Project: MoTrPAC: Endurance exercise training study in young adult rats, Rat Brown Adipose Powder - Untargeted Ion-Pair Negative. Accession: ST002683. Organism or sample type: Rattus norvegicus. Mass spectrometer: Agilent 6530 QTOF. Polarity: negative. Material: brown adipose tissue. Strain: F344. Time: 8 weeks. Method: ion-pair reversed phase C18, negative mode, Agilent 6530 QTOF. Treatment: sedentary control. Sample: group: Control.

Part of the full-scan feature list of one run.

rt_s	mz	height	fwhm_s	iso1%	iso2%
81	328.126	2.6e3	5	-	-
82	114.056	7.4e3	4	-	-
82	139.985	5.8e3	4	-	-
82	443.141	4.6e3	5	-	-
82	347.114	4.1e3	4	-	-
82	436.125	2.9e3	4	-	-
82	189.088	2.5e3	4	-	-
83	1010.342	1.2e4	3	44	-
83	307.074	1.1e4	4	-	-
83	169.008	9.6e3	4	-	-
83	683.235	9.4e3	3	-	-
83	313.129	9.0e3	3	-	-
83	59.015	7.2e3	14	-	-
83	173.093	5.9e3	4	-	-
83	437.075	5.8e3	6	-	-
83	642.233	4.4e3	5	-	-
84	310.027	1.3e4	4	-	-
84	425.146	8.7e3	4	-	-
84	448.093	6.5e3	5	-	-
84	1151.360	6.1e3	5	-	-
84	965.317	6.0e3	3	-	-
84	484.147	5.6e3	3	-	-
84	455.086	4.2e3	5	-	-
84	778.233	3.8e3	3	-	-
84	595.167	2.9e3	4	-	-
84	523.156	2.6e3	3	-	-
85	933.178	1.3e4	3	28	-
85	971.247	1.3e4	4	22	-
85	1116.243	1.3e4	3	38	-
85	830.229	1.1e4	4	20	-
85	1112.267	9.4e3	5	29	-
85	1074.196	7.7e3	3	-	-
85	689.209	7.5e3	4	-	-
85	566.164	4.6e3	4	-	-
85	243.061	4.4e3	8	-	-
85	608.212	2.9e3	4	-	-
85	1154.313	2.8e3	4	-	-
85	386.097	2.5e3	6	-	-
86	383.098	1.0e4	5	-	-
86	749.232	2.8e3	4	-	-
87	299.138	7.2e3	11	16	-
87	384.083	4.2e3	7	-	-
87	129.020	3.0e3	12	-	-
87	359.158	2.6e3	7	-	-
88	1050.155	1.1e4	14	26	-
88	1092.202	5.9e3	12	-	-
88	925.106	5.6e3	14	31	-
88	406.150	3.7e3	5	-	-
88	112.988	3.7e3	9	-	-
88	99.009	3.4e3	8	-	-
88	292.033	2.9e3	9	-	-
88	802.059	2.9e3	18	-	-
89	768.117	1.0e4	14	20	-
89	1191.174	9.4e3	17	28	16
89	349.091	5.2e3	6	-	-
89	313.011	4.6e3	9	-	-
89	486.079	4.6e3	14	25	-
89	810.163	4.3e3	13	-	-
89	943.078	4.0e3	17	-	-
89	1088.109	2.9e3	12	-	-
89	947.089	2.6e3	7	-	-
90	909.136	1.0e4	15	26	10
90	346.055	5.6e3	13	-	-
90	279.073	5.4e3	10	-	-
90	951.183	5.1e3	12	31	-
90	454.032	3.7e3	7	-	-
90	430.090	3.2e3	7	34	49
90	967.154	2.8e3	14	-	-
90	931.119	2.7e3	11	-	-
90	1072.137	2.6e3	10	-	-
91	627.098	9.7e3	15	18	-
91	173.009	8.5e3	12	-	-
91	142.999	5.4e3	11	-	-
91	1066.124	4.9e3	16	42	-
91	1108.171	2.9e3	12	52	-
91	174.041	2.7e3	14	-	-
92	332.040	7.0e3	12	-	-
92	784.088	5.4e3	15	25	15
92	502.053	2.5e3	12	-	-
94	643.069	4.9e3	14	-	-
95	1007.146	2.8e3	12	-	-
95	1098.684	2.7e3	8	36	-
96	1084.095	3.2e3	15	-	-
96	936.641	2.5e3	6	-	-
97	1148.167	3.4e3	5	-	-
97	1077.658	3.4e3	8	45	-
98	422.050	1.4e4	11	-	-
98	618.989	3.8e3	10	23	46
98	915.617	3.5e3	7	-	-
98	1056.638	3.3e3	6	-	-
98	1197.655	2.6e3	7	26	-
99	219.979	4.9e3	18	-	-
100	867.089	1.4e4	9	19	9
100	1149.127	1.4e4	8	24	10
100	1008.108	1.3e4	8	20	11
100	726.070	1.2e4	11	15	6
100	601.021	7.6e3	20	18	14
100	742.039	7.3e3	13	18	-
100	1165.096	7.3e3	8	29	-
100	883.058	6.6e3	11	22	14
100	901.026	4.8e3	9	20	44
100	760.008	3.8e3	8	-	-
100	1042.046	3.3e3	8	30	55
101	585.051	1.2e4	18	16	9
101	460.004	1.1e4	20	-	-
101	1024.076	6.4e3	9	23	22
101	1171.109	4.9e3	6	28	-
101	1187.078	4.4e3	6	44	-
101	1064.027	3.4e3	6	29	46
101	255.952	3.3e3	13	-	-
101	474.139	2.8e3	9	-	-
101	781.991	2.6e3	8	-	-
101	307.959	2.5e3	8	-	-
101	479.965	2.5e3	10	-	-
102	889.069	6.2e3	6	17	-
102	905.041	5.9e3	6	-	-
102	1030.090	5.3e3	7	19	-
102	1046.059	5.0e3	7	28	-
102	607.033	4.8e3	8	23	-
102	477.971	4.1e3	21	-	-
102	379.001	4.0e3	11	-	-
102	222.015	3.3e3	39	-	-
102	336.951	3.2e3	15	-	-
102	923.009	3.0e3	7	-	-
102	1052.072	2.6e3	7	-	-
103	243.064	8.3e3	5	-	-
103	318.987	6.2e3	21	-	-
103	748.053	6.0e3	7	16	-
103	764.022	6.0e3	7	-	-
103	239.937	5.2e3	21	-	-
103	623.003	5.2e3	7	-	-
103	298.002	4.2e3	23	-	-
103	927.020	3.6e3	6	-	-
103	1068.043	3.3e3	6	-	-
103	770.032	2.7e3	8	-	-
103	241.060	2.5e3	11	-	-
104	274.021	5.3e3	9	-	-
104	286.983	4.8e3	8	-	-
104	466.015	4.8e3	9	-	-
104	187.109	4.3e3	6	-	-
104	481.987	4.0e3	5	-	-
104	786.004	3.7e3	6	-	-
104	288.978	2.7e3	7	-	-
104	644.987	2.5e3	6	-	-
105	367.103	7.3e3	13	-	-
105	245.029	3.7e3	4	-	-
105	391.130	3.6e3	4	-	-
105	269.010	2.7e3	7	-	-
106	282.053	9.4e3	6	-	-
106	376.011	5.0e3	6	-	-
106	308.966	2.9e3	8	-	-
106	378.008	2.8e3	6	-	-
106	631.030	2.6e3	8	-	-
107	358.038	3.8e3	5	-	-
107	468.029	3.6e3	10	-	-
107	193.023	3.4e3	9	-	-
107	465.040	3.4e3	6	-	-
107	327.020	3.1e3	5	-	-
107	494.032	3.0e3	7	-	-
108	312.050	5.3e3	9	-	-
108	112.988	4.3e3	9	-	-
108	474.046	3.9e3	10	48	-
108	469.033	3.5e3	13	-	-
108	344.985	2.6e3	10	-	-
109	395.063	1.1e4	7	16	-
109	173.010	9.9e3	10	-	-
109	476.060	7.2e3	8	-	-
109	484.092	5.9e3	5	26	-
109	387.030	5.3e3	16	-	-
109	340.072	5.1e3	7	-	-
109	322.061	4.8e3	8	-	-
109	482.079	4.8e3	7	-	-
109	559.069	3.6e3	7	-	-
109	504.061	2.7e3	7	-	-
109	584.068	2.7e3	5	-	-
109	351.100	2.5e3	9	-	-
110	477.066	8.5e3	8	26	-
110	413.035	8.5e3	6	17	63
110	406.009	5.8e3	9	-	-
110	495.039	5.7e3	7	-	-
110	99.009	4.8e3	10	-	-
110	328.107	4.6e3	8	-	-
110	566.095	3.8e3	5	-	-
110	401.080	3.8e3	8	-	-
110	295.041	3.5e3	7	-	-
110	491.018	3.3e3	8	-	-
110	129.020	3.3e3	10	-	-
110	558.064	3.3e3	8	-	-
110	577.042	3.3e3	7	-	-
110	647.093	3.3e3	6	-	-
110	483.081	2.8e3	5	-	-
110	496.035	2.7e3	7	-	-
110	490.111	2.7e3	4	-	-
110	580.045	2.7e3	9	-	-
110	335.051	2.6e3	8	-	-
111	388.036	1.1e4	8	17	-
111	324.006	7.2e3	9	23	75
111	470.039	5.2e3	10	-	-
111	286.105	4.9e3	9	-	-
111	488.011	4.7e3	9	-	-
111	409.017	4.0e3	9	-	-
111	490.013	3.9e3	11	-	-
111	481.994	3.7e3	12	-	-
111	233.021	3.6e3	5	-	-
111	394.053	3.3e3	7	-	-
111	408.004	3.2e3	13	-	-
111	497.034	2.8e3	10	-	-
111	93.046	2.6e3	13	-	-
112	59.015	6.0e3	26	-	-
112	393.048	4.7e3	9	-	-
112	263.985	3.2e3	11	-	-
112	563.997	3.2e3	12	-	-
112	552.043	2.6e3	8	-	-
113	337.957	2.6e3	19	-	-
114	483.990	3.4e3	17	51	-
114	143.992	2.5e3	15	-	-
114	419.961	2.5e3	14	-	-
115	398.983	8.2e3	19	-	-
115	236.972	7.3e3	20	-	-
115	319.984	6.8e3	16	-	-
115	401.987	4.6e3	16	-	-
115	400.980	4.3e3	18	-	-
115	482.985	3.0e3	17	-	-
115	305.023	2.9e3	19	-	-
115	61.989	2.8e3	22	-	-
116	574.954	3.3e3	13	-	-
118	434.950	2.6e3	17	-	-
119	539.007	3.5e3	12	-	-
119	476.967	3.1e3	17	-	-
120	392.967	5.5e3	19	-	-
120	479.003	4.0e3	5	-	-
120	545.017	3.2e3	16	-	-
120	638.974	3.0e3	15	-	-
120	380.033	2.7e3	12	-	-
120	562.987	2.7e3	17	-	-
120	558.971	2.6e3	16	-	-
121	316.979	5.8e3	19	-	-
121	298.031	4.3e3	12	-	-
121	282.028	3.3e3	10	-	-
121	554.998	2.7e3	7	-	-
121	410.951	2.5e3	8	-	-
122	299.007	1.1e4	19	-	-
122	381.010	1.0e4	18	-	-
122	374.992	7.4e3	17	20	-
122	463.013	7.0e3	16	-	-
122	220.009	6.8e3	11	-	-
122	451.039	6.7e3	10	-	-
122	233.000	6.0e3	11	-	-
122	456.019	3.4e3	5	-	-
122	430.968	3.0e3	11	-	-
122	395.993	2.9e3	10	-	-
122	432.963	2.8e3	7	-	-
122	374.019	2.8e3	11	-	-
122	194.906	2.5e3	16	-	-
123	375.021	1.1e4	10	16	-
123	332.976	1.1e4	11	20	46
123	456.999	6.1e3	15	-	-
123	474.969	6.1e3	17	24	-
123	556.972	5.6e3	18	-	-
123	480.985	5.5e3	18	-	-
123	369.038	4.8e3	7	-	-
123	496.975	4.8e3	9	-	-
123	533.037	3.7e3	7	-	-
123	92.026	3.4e3	13	-	-
123	508.941	3.2e3	10	-	-
123	456.049	3.2e3	8	-	-
123	387.024	2.7e3	9	-	-
123	469.015	2.7e3	10	-	-
124	397.007	1.3e4	10	20	-
124	217.032	9.9e3	11	-	-
124	321.019	8.2e3	11	-	-
124	375.051	8.2e3	10	17	-
124	293.021	8.0e3	11	-	-
124	416.974	5.1e3	11	-	-
124	274.949	4.5e3	11	-	-
124	408.990	4.2e3	8	-	-
124	498.980	3.6e3	11	-	-
124	408.961	3.3e3	11	-	-
124	403.019	3.0e3	6	-	-
124	590.946	2.7e3	10	-	-
124	478.004	2.7e3	4	-	-
124	472.989	2.6e3	9	-	-
125	414.977	8.9e3	12	-	-
125	315.004	6.6e3	11	-	-
125	299.033	5.6e3	10	-	-
125	409.077	4.1e3	4	-	-
125	510.937	3.5e3	14	-	-
125	592.939	3.3e3	12	-	-
125	473.024	3.1e3	8	-	-
126	256.094	3.5e3	8	-	-
127	309.046	7.5e3	7	-	-
128	338.085	8.8e3	5	-	-
128	420.060	5.1e3	5	-	-
129	217.119	9.1e3	14	-	-
129	338.056	8.4e3	7	-	-
129	262.070	6.6e3	12	-	-
129	288.106	5.5e3	5	-	-
129	356.029	4.1e3	12	-	-
129	236.003	3.7e3	15	-	-
129	437.167	3.1e3	11	-	-
130	427.102	5.8e3	10	-	-
130	491.132	5.3e3	11	-	-
130	415.147	5.2e3	11	-	-
130	343.067	3.5e3	12	-	-
130	540.107	2.8e3	10	-	-
131	409.129	9.5e3	12	34	-
131	189.097	6.4e3	9	-	-
131	562.206	6.0e3	11	38	-
131	598.135	5.6e3	8	42	-
131	399.096	5.5e3	8	-	-
131	481.206	5.4e3	9	-	-
131	520.155	3.7e3	11	-	-
131	421.077	3.2e3	8	-	-
131	163.040	3.1e3	8	-	-
131	568.224	2.7e3	11	-	-
132	530.190	1.3e4	8	28	-
132	683.263	6.9e3	9	45	-
132	361.141	5.3e3	8	-	-
132	783.219	5.3e3	9	51	-
132	551.137	4.6e3	12	-	-
132	701.232	4.2e3	8	-	-
132	672.192	4.0e3	10	44	-
132	349.117	3.3e3	10	-	-
132	339.164	3.3e3	8	-	-
132	743.163	3.1e3	8	56	-
132	602.151	3.0e3	8	-	-
132	886.314	3.0e3	6	-	-
132	392.152	2.9e3	8	-	-
132	936.296	2.9e3	7	-	-
132	765.150	2.7e3	8	-	-
132	620.121	2.5e3	12	-	-
133	580.166	7.6e3	8	32	27
133	586.179	7.4e3	7	34	-
133	417.062	5.9e3	9	-	-
133	450.193	5.7e3	7	-	-
133	536.203	5.3e3	8	45	-
133	405.104	5.2e3	9	-	-
133	501.143	4.9e3	10	-	-
133	546.129	4.4e3	6	-	-
133	751.211	4.4e3	7	53	45
133	789.234	3.5e3	7	43	-
133	550.152	3.4e3	7	-	-
133	786.354	2.8e3	8	-	-
133	904.287	2.6e3	6	-	-
133	607.291	2.6e3	5	-	-
134	354.082	1.4e4	11	21	-
134	486.220	1.3e4	8	25	-
134	498.176	1.2e4	9	29	48
134	469.136	1.2e4	14	25	40
134	633.279	9.1e3	9	32	-
134	601.273	7.5e3	7	-	-
134	651.252	7.3e3	8	35	44
134	519.116	7.0e3	10	31	61
134	639.297	6.2e3	8	28	-
134	733.242	6.1e3	8	36	-
134	507.160	5.1e3	11	-	-
134	689.279	3.3e3	8	-	-
134	424.095	3.2e3	8	-	-
134	569.096	3.1e3	10	-	-
134	804.328	3.0e3	7	-	-
134	801.191	2.5e3	8	57	60
135	557.139	3.7e3	9	-	-
135	836.336	3.2e3	7	-	-
135	429.098	3.1e3	13	-	-
135	570.137	3.0e3	10	-	-
136	250.952	7.6e3	12	-	-
136	457.180	7.1e3	13	28	-
136	398.062	6.3e3	14	-	-
136	303.052	3.5e3	9	-	-
136	704.211	2.8e3	10	-	-
137	386.107	3.3e3	12	-	-
137	376.099	3.3e3	14	-	-
137	654.220	2.9e3	8	-	-
137	490.076	2.5e3	8	-	-
138	108.021	5.6e3	14	-	-
138	380.090	5.6e3	8	-	-
138	326.988	4.0e3	7	-	-
138	462.094	3.8e3	4	-	-
138	400.058	2.8e3	12	-	-
138	290.944	2.7e3	13	-	-
138	424.137	8.6e3	7	-	-
138	452.083	5.7e3	7	-	-
138	605.157	3.2e3	4	-	-
138	446.068	2.7e3	6	-	-
138	534.083	2.7e3	4	-	-
138	480.065	2.7e3	12	-	-
139	451.164	8.9e3	13	-	-
139	395.096	7.9e3	7	-	-
139	610.257	2.9e3	9	-	-
139	617.114	2.7e3	9	-	-
140	622.212	4.7e3	15	-	-
140	308.046	4.1e3	27	-	-
140	535.111	3.8e3	18	-	-
140	624.207	2.8e3	13	-	-
140	303.943	2.6e3	24	-	-
141	461.190	5.3e3	8	-	-
141	440.148	5.0e3	10	-	-
141	246.028	4.8e3	27	-	-
141	536.219	4.1e3	11	-	-
141	606.185	4.0e3	15	-	-
